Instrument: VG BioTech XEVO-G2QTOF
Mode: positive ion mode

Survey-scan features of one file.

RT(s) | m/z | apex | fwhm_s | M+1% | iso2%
664 | 438.377 | 2.0e3 | 4 | - | -
664 | 333.300 | 1.1e3 | 2 | - | -
665 | 482.404 | 3.2e3 | 6 | - | -
665 | 527.436 | 1.2e3 | 3 | - | -
665 | 377.326 | 2.2e3 | 4 | 23 | -
665 | 421.352 | 1.2e3 | 6 | - | -
665 | 279.093 | 9.2e2 | 3 | - | -
665 | 443.332 | 8.0e2 | 3 | - | -
665 | 483.407 | 1.1e3 | 3 | - | -
665 | 746.563 | 7.9e2 | 1 | - | -
665 | 703.536 | 7.8e2 | 2 | - | -
666 | 793.243 | 7.1e3 | 2 | 52 | 17
666 | 615.490 | 7.3e2 | 3 | 44 | -
667 | 394.350 | 6.8e2 | 2 | - | -
667 | 421.345 | 9.8e2 | 1 | - | -
667 | 571.460 | 1.0e3 | 2 | 26 | -
667 | 527.432 | 1.0e3 | 3 | 27 | -
668 | 487.358 | 8.9e2 | 4 | - | -
668 | 483.402 | 6.6e2 | 2 | - | -
668 | 503.330 | 8.1e2 | 1 | - | -
668 | 443.333 | 1.3e3 | 4 | - | -
668 | 399.307 | 1.1e3 | 4 | - | -
669 | 793.257 | 1.3e3 | 1 | - | -
669 | 333.302 | 7.0e2 | 2 | - | -
670 | 620.256 | 1.0e3 | 1 | - | -
670 | 620.264 | 2.7e3 | 5 | - | -
671 | 621.271 | 2.0e4 | 2 | - | -
671 | 622.275 | 8.8e3 | 2 | - | -
671 | 1241.535 | 3.0e3 | 1 | 78 | 37
671 | 256.265 | 1.6e3 | 2 | - | -
672 | 659.228 | 1.1e3 | 3 | 48 | 24
672 | 623.277 | 2.1e3 | 2 | - | -
673 | 270.280 | 4.0e3 | 3 | 21 | -
673 | 570.451 | 1.1e3 | 1 | - | -
674 | 282.280 | 2.0e4 | 2 | 24 | 2
674 | 265.254 | 7.7e2 | 2 | - | -
675 | 503.335 | 7.8e2 | 10 | - | -
675 | 547.361 | 7.4e2 | 6 | - | -
675 | 279.094 | 8.6e2 | 8 | - | -
676 | 273.169 | 6.9e2 | 2 | - | -
676 | 482.406 | 6.8e2 | 2 | - | -
676 | 593.276 | 2.3e3 | 2 | 41 | 9
676 | 592.268 | 6.9e2 | 1 | - | -
676 | 557.094 | 9.8e2 | 1 | - | -
677 | 536.168 | 1.2e3 | 3 | - | -
677 | 558.096 | 7.3e2 | 2 | - | -
677 | 273.167 | 9.7e2 | 2 | 15 | -
678 | 591.386 | 8.1e2 | 10 | 22 | -
678 | 557.094 | 9.8e2 | 1 | - | -
678 | 271.193 | 1.0e3 | 2 | - | -
678 | 144.987 | 6.7e2 | 1 | - | -
680 | 591.395 | 6.9e2 | 1 | - | -
680 | 279.093 | 8.6e2 | 1 | 24 | -
680 | 415.282 | 7.9e2 | 4 | - | -
680 | 271.188 | 9.1e2 | 8 | - | -
680 | 273.169 | 6.7e2 | 1 | - | -
681 | 229.142 | 8.5e2 | 2 | - | -
681 | 279.096 | 7.8e2 | 1 | - | -
682 | 271.191 | 7.2e2 | 1 | - | -
683 | 271.187 | 8.2e2 | 1 | - | -
683 | 384.347 | 1.0e3 | 2 | - | -
684 | 406.330 | 1.1e3 | 3 | 29 | -
684 | 422.303 | 4.7e3 | 4 | 24 | -
684 | 338.341 | 2.6e3 | 3 | 29 | 6
685 | 271.189 | 9.8e2 | 4 | - | -
686 | 423.309 | 8.1e2 | 1 | - | -
687 | 273.167 | 8.0e2 | 2 | - | -
687 | 287.162 | 9.7e2 | 5 | 18 | -
687 | 245.114 | 7.5e2 | 5 | - | -
688 | 273.168 | 7.4e2 | 4 | - | -
688 | 245.117 | 8.6e2 | 3 | - | -
688 | 338.338 | 7.5e2 | 1 | - | -
688 | 375.215 | 8.6e2 | 9 | - | -
690 | 271.188 | 9.4e2 | 1 | - | -
691 | 279.093 | 6.8e2 | 1 | - | -
691 | 609.294 | 1.6e3 | 1 | - | -
691 | 287.161 | 1.0e3 | 2 | - | -
691 | 647.243 | 9.5e2 | 1 | - | -
691 | 647.262 | 8.5e2 | 0 | - | -
691 | 640.288 | 6.8e2 | 2 | - | -
692 | 647.251 | 1.4e3 | 2 | 42 | -
692 | 607.292 | 4.5e4 | 2 | 43 | 12
692 | 651.281 | 2.2e3 | 2 | 49 | -
692 | 1251.534 | 2.1e3 | 2 | 81 | -
692 | 606.284 | 2.0e3 | 3 | - | -
692 | 623.282 | 8.5e2 | 1 | 36 | -
692 | 693.230 | 7.0e2 | 1 | - | -
692 | 1213.578 | 2.0e3 | 1 | 60 | 27
692 | 655.275 | 1.7e3 | 2 | 41 | 13
692 | 645.248 | 7.3e3 | 3 | - | -
692 | 629.274 | 1.5e3 | 2 | - | -
692 | 639.281 | 1.4e3 | 2 | - | -
692 | 622.273 | 8.2e2 | 2 | - | -
692 | 646.251 | 3.0e3 | 3 | - | -
692 | 622.279 | 9.0e2 | 2 | - | -
694 | 245.118 | 8.9e2 | 1 | - | -
694 | 273.169 | 8.6e2 | 3 | - | -
695 | 284.295 | 1.6e3 | 2 | - | -
695 | 310.310 | 1.0e3 | 1 | - | -
696 | 271.188 | 8.4e2 | 5 | 19 | -
697 | 287.163 | 9.9e2 | 7 | - | -
697 | 645.251 | 7.4e2 | 1 | - | -
698 | 245.116 | 6.8e2 | 3 | - | -
698 | 279.095 | 9.1e2 | 9 | - | -
699 | 245.117 | 7.3e2 | 1 | - | -
700 | 271.189 | 7.1e2 | 3 | - | -
700 | 245.118 | 7.1e2 | 2 | - | -
701 | 819.512 | 7.0e2 | 2 | - | -
701 | 429.240 | 1.4e4 | 3 | 29 | 14
701 | 391.284 | 8.4e3 | 2 | 28 | -
701 | 413.266 | 3.6e3 | 3 | - | -
701 | 819.523 | 9.4e2 | 2 | 44 | 26
701 | 149.023 | 2.6e3 | 2 | 11 | -
701 | 279.159 | 1.4e3 | 2 | 16 | -
701 | 167.034 | 1.1e3 | 1 | 14 | -
702 | 245.116 | 7.2e2 | 2 | - | -
702 | 803.546 | 7.2e2 | 2 | - | -
702 | 414.269 | 1.0e3 | 3 | - | -
704 | 245.116 | 7.3e2 | 3 | - | -
704 | 409.271 | 4.1e3 | 3 | 28 | 11
704 | 393.298 | 2.4e3 | 2 | 20 | -
704 | 371.316 | 1.9e3 | 2 | - | -
705 | 287.158 | 9.1e2 | 1 | - | -
705 | 375.215 | 7.8e2 | 7 | - | -
705 | 279.095 | 7.7e2 | 1 | - | -
705 | 273.171 | 7.4e2 | 2 | - | -
705 | 149.023 | 7.2e2 | 1 | 11 | -
706 | 371.314 | 8.5e2 | 1 | - | -
706 | 375.213 | 7.1e2 | 1 | - | -
706 | 271.188 | 7.6e2 | 5 | - | -
707 | 279.094 | 8.0e2 | 3 | - | -
707 | 287.161 | 7.3e2 | 1 | - | -
707 | 785.460 | 1.3e3 | 2 | 58 | -
707 | 273.168 | 7.0e2 | 2 | - | -
708 | 273.165 | 7.0e2 | 2 | - | -
708 | 245.115 | 7.4e2 | 2 | - | -
710 | 429.240 | 6.7e2 | 2 | - | -
710 | 271.189 | 1.1e3 | 10 | - | -
710 | 287.163 | 9.2e2 | 10 | - | -
711 | 245.116 | 7.3e2 | 4 | - | -
713 | 273.168 | 8.1e2 | 4 | - | -
713 | 287.164 | 7.7e2 | 2 | - | -
713 | 279.095 | 9.3e2 | 2 | - | -
714 | 287.161 | 6.8e2 | 1 | - | -
716 | 273.171 | 8.2e2 | 1 | - | -
716 | 287.164 | 8.6e2 | 1 | - | -
716 | 279.096 | 7.6e2 | 1 | - | -
718 | 279.095 | 7.1e2 | 2 | - | -
718 | 273.167 | 8.8e2 | 9 | - | -
719 | 215.126 | 7.4e2 | 4 | - | -
720 | 271.186 | 9.2e2 | 1 | - | -
720 | 287.162 | 8.1e2 | 3 | - | -
720 | 457.270 | 7.3e2 | 5 | - | -
721 | 245.114 | 6.7e2 | 3 | - | -
721 | 287.161 | 6.7e2 | 2 | - | -
722 | 279.093 | 7.7e2 | 4 | - | -
722 | 273.170 | 7.6e2 | 1 | - | -
723 | 279.094 | 7.2e2 | 3 | - | -
723 | 271.190 | 6.9e2 | 1 | - | -
724 | 338.342 | 9.1e3 | 2 | 25 | -
726 | 101.071 | 7.9e2 | 10 | - | -
726 | 287.162 | 6.7e2 | 4 | - | -
728 | 287.163 | 8.1e2 | 3 | - | -
728 | 273.168 | 8.9e2 | 6 | - | -
729 | 245.117 | 7.5e2 | 3 | - | -
729 | 215.124 | 6.9e2 | 2 | - | -
731 | 271.189 | 1.2e3 | 25 | - | -
732 | 338.344 | 8.2e2 | 1 | - | -
732 | 273.165 | 6.8e2 | 2 | - | -
733 | 375.215 | 7.6e2 | 8 | - | -
734 | 245.115 | 7.3e2 | 4 | - | -
734 | 271.185 | 7.0e2 | 1 | - | -
734 | 273.168 | 8.4e2 | 6 | - | -
736 | 215.127 | 7.8e2 | 7 | - | -
738 | 229.142 | 7.1e2 | 18 | - | -
738 | 279.095 | 1.0e3 | 12 | - | -
740 | 375.215 | 8.4e2 | 5 | - | -
740 | 287.163 | 8.8e2 | 9 | - | -
741 | 631.111 | 8.2e2 | 1 | - | -
741 | 611.188 | 7.0e2 | 2 | - | -
741 | 279.095 | 7.0e2 | 6 | - | -
741 | 624.200 | 8.3e2 | 3 | - | -
742 | 245.116 | 7.7e2 | 2 | - | -
742 | 610.186 | 1.2e3 | 3 | - | -
742 | 273.167 | 8.7e2 | 2 | - | -
742 | 631.117 | 8.7e2 | 3 | - | -
744 | 245.115 | 7.0e2 | 4 | - | -
744 | 287.164 | 8.5e2 | 2 | - | -
748 | 273.168 | 7.8e2 | 10 | - | -
750 | 245.114 | 8.2e2 | 1 | - | -
751 | 279.095 | 8.4e2 | 7 | - | -
752 | 287.163 | 8.4e2 | 12 | - | -
753 | 279.096 | 6.8e2 | 1 | - | -
754 | 232.016 | 1.6e3 | 1 | - | -
755 | 146.980 | 3.1e3 | 3 | 7 | -
755 | 103.955 | 1.1e3 | 3 | - | -
755 | 144.982 | 6.6e3 | 3 | - | -
755 | 232.015 | 1.5e3 | 3 | - | -
755 | 190.988 | 7.7e2 | 3 | - | -
755 | 204.020 | 7.4e2 | 3 | - | -
755 | 234.014 | 9.0e2 | 1 | - | -
756 | 102.127 | 7.2e2 | 4 | - | -
756 | 245.116 | 7.1e2 | 8 | - | -
756 | 234.016 | 7.6e2 | 1 | - | -
757 | 112.087 | 1.1e3 | 3 | - | -
758 | 215.126 | 8.0e2 | 3 | - | -
758 | 271.190 | 1.6e3 | 4 | - | -
758 | 273.168 | 1.0e3 | 4 | - | -
761 | 273.168 | 6.7e2 | 3 | - | -
764 | 279.094 | 1.1e3 | 3 | - | -
764 | 245.116 | 8.2e2 | 1 | - | -
764 | 368.303 | 8.3e2 | 2 | - | -
764 | 287.164 | 8.2e2 | 2 | - | -
765 | 122.925 | 1.3e3 | 6 | - | -
765 | 206.887 | 7.3e2 | 3 | - | -
765 | 271.189 | 7.0e2 | 1 | 16 | -
765 | 274.875 | 7.2e2 | 3 | - | -
766 | 429.241 | 7.5e2 | 1 | - | -
766 | 284.911 | 1.3e3 | 0 | - | -
767 | 144.983 | 3.4e3 | 1 | 8 | 44
767 | 185.987 | 2.9e3 | 1 | - | -
767 | 113.017 | 2.6e3 | 2 | - | -
767 | 293.884 | 1.0e3 | 0 | - | -
767 | 190.978 | 8.6e2 | 1 | - | -
767 | 114.016 | 7.5e2 | 1 | - | -
767 | 184.986 | 3.8e4 | 1 | 8 | 43
767 | 140.996 | 9.8e3 | 1 | 4 | 40
767 | 139.988 | 8.0e3 | 1 | - | -
767 | 143.959 | 7.8e3 | 1 | 5 | 41
767 | 141.984 | 3.2e3 | 1 | - | -
767 | 188.979 | 2.4e3 | 1 | - | -
767 | 99.969 | 1.0e3 | 1 | - | -
767 | 190.981 | 6.6e2 | 1 | - | -
767 | 494.813 | 1.1e3 | 1 | - | -
767 | 196.063 | 9.9e2 | 1 | - | -
767 | 104.107 | 1.7e3 | 1 | - | -
767 | 196.066 | 1.0e3 | 1 | - | -
767 | 343.923 | 8.5e2 | 1 | - | -
767 | 291.889 | 2.0e3 | 1 | - | -
767 | 302.900 | 1.8e3 | 1 | - | -
767 | 293.886 | 1.3e3 | 1 | - | -
767 | 306.894 | 1.1e3 | 1 | - | -
767 | 304.895 | 9.4e2 | 2 | - | -
767 | 181.988 | 8.8e2 | 1 | - | -
767 | 137.965 | 7.0e2 | 4 | - | -
767 | 112.018 | 1.7e4 | 2 | - | -
767 | 289.889 | 1.4e3 | 1 | 16 | -
767 | 183.964 | 7.8e2 | 2 | - | -
767 | 274.902 | 7.5e2 | 1 | - | -
768 | 111.020 | 4.0e4 | 2 | - | -
768 | 111.521 | 4.7e3 | 2 | - | -
768 | 112.519 | 2.5e3 | 2 | - | -
768 | 130.050 | 1.1e3 | 1 | - | -
768 | 109.522 | 9.3e2 | 1 | - | -
768 | 100.510 | 9.2e2 | 1 | - | -
768 | 175.119 | 1.1e3 | 2 | - | -
768 | 153.959 | 9.1e2 | 2 | - | -
768 | 223.989 | 4.8e3 | 3 | 18 | -
768 | 195.993 | 1.5e3 | 3 | - | -
768 | 178.990 | 1.1e3 | 3 | - | -
768 | 148.970 | 7.4e2 | 2 | - | -
768 | 313.906 | 6.7e2 | 1 | - | -
768 | 182.963 | 3.9e3 | 2 | - | -
768 | 299.890 | 1.7e3 | 3 | - | -
768 | 159.967 | 7.4e2 | 1 | - | -
768 | 154.967 | 1.3e3 | 3 | - | -
768 | 199.990 | 1.1e3 | 1 | - | -
768 | 183.987 | 9.7e2 | 2 | - | -
768 | 301.890 | 8.4e2 | 1 | - | -
768 | 270.887 | 7.7e2 | 2 | - | -
768 | 183.989 | 7.6e2 | 1 | - | -
769 | 186.957 | 5.6e3 | 9 | 9 | -
769 | 303.885 | 1.2e3 | 4 | - | -
769 | 156.967 | 8.5e2 | 3 | - | -
770 | 137.988 | 1.3e3 | 10 | - | -
770 | 186.984 | 1.2e3 | 1 | - | -
770 | 153.982 | 7.1e2 | 4 | - | -
770 | 180.991 | 7.0e2 | 3 | - | -
770 | 158.961 | 1.3e4 | 15 | - | -
770 | 169.978 | 1.5e3 | 7 | - | -
771 | 287.891 | 8.2e2 | 3 | - | -
771 | 258.886 | 1.2e3 | 2 | - | -
771 | 110.521 | 2.5e3 | 10 | - | -
771 | 159.964 | 1.2e3 | 4 | - | -
771 | 195.994 | 8.1e2 | 3 | - | -
771 | 110.020 | 1.5e4 | 13 | - | -
771 | 201.004 | 6.9e2 | 1 | - | -
772 | 147.971 | 2.5e3 | 11 | - | -
772 | 128.951 | 1.6e3 | 10 | - | -
772 | 199.988 | 1.7e3 | 5 | - | -
772 | 328.892 | 7.3e2 | 2 | - | -
772 | 300.900 | 9.5e2 | 2 | 24 | 14
772 | 200.996 | 8.1e2 | 3 | - | -
772 | 156.967 | 1.2e3 | 2 | - | -
773 | 172.957 | 1.5e3 | 2 | 13 | 44
773 | 109.022 | 1.1e3 | 8 | - | -
773 | 111.523 | 7.5e2 | 1 | - | -
773 | 130.966 | 3.5e3 | 14 | - | -
774 | 199.977 | 5.3e3 | 2 | - | -
774 | 171.993 | 1.5e3 | 13 | - | -
774 | 275.888 | 1.5e3 | 2 | - | -
774 | 217.986 | 8.2e2 | 1 | - | -
774 | 201.976 | 1.4e3 | 2 | - | -
774 | 159.967 | 1.4e3 | 13 | - | -
775 | 149.957 | 7.3e2 | 2 | - | -
775 | 156.966 | 9.6e2 | 6 | - | -
775 | 183.985 | 7.0e2 | 1 | - | -
775 | 182.985 | 8.3e3 | 14 | - | -
775 | 126.972 | 8.4e2 | 5 | - | -
776 | 113.964 | 3.7e3 | 16 | - | -
776 | 199.985 | 1.4e3 | 2 | - | -
776 | 200.995 | 9.6e2 | 3 | - | -
776 | 258.887 | 1.5e3 | 6 | - | -
776 | 159.963 | 1.4e3 | 1 | - | -
777 | 154.990 | 3.6e3 | 13 | - | -
777 | 199.988 | 1.3e3 | 3 | - | -
777 | 180.990 | 7.0e2 | 5 | - | -
777 | 139.963 | 7.1e2 | 9 | - | -
778 | 141.959 | 9.1e3 | 30 | - | -
778 | 287.890 | 1.4e3 | 7 | - | -
778 | 199.985 | 8.7e2 | 1 | - | -
778 | 142.961 | 8.1e2 | 10 | - | -
778 | 195.994 | 6.8e2 | 2 | - | -
779 | 154.967 | 7.1e2 | 2 | - | -
779 | 199.989 | 9.6e2 | 4 | - | -
781 | 258.886 | 9.7e2 | 3 | - | -
800 | 143.960 | 6.8e2 | 1 | - | -
808 | 186.957 | 8.9e2 | 3 | - | -
814 | 159.969 | 1.0e3 | 19 | - | -
815 | 186.956 | 6.6e2 | 4 | - | -
826 | 135.945 | 7.6e2 | 10 | - | -
828 | 135.945 | 6.9e2 | 2 | - | -
830 | 118.945 | 6.9e2 | 0 | - | -
838 | 159.969 | 8.8e2 | 5 | - | -
842 | 186.957 | 7.3e2 | 4 | - | -
844 | 135.945 | 7.4e2 | 3 | 11 | -
850 | 186.956 | 6.9e2 | 2 | - | -
866 | 158.965 | 1.3e3 | 1 | - | -
885 | 186.956 | 7.1e2 | 10 | - | -
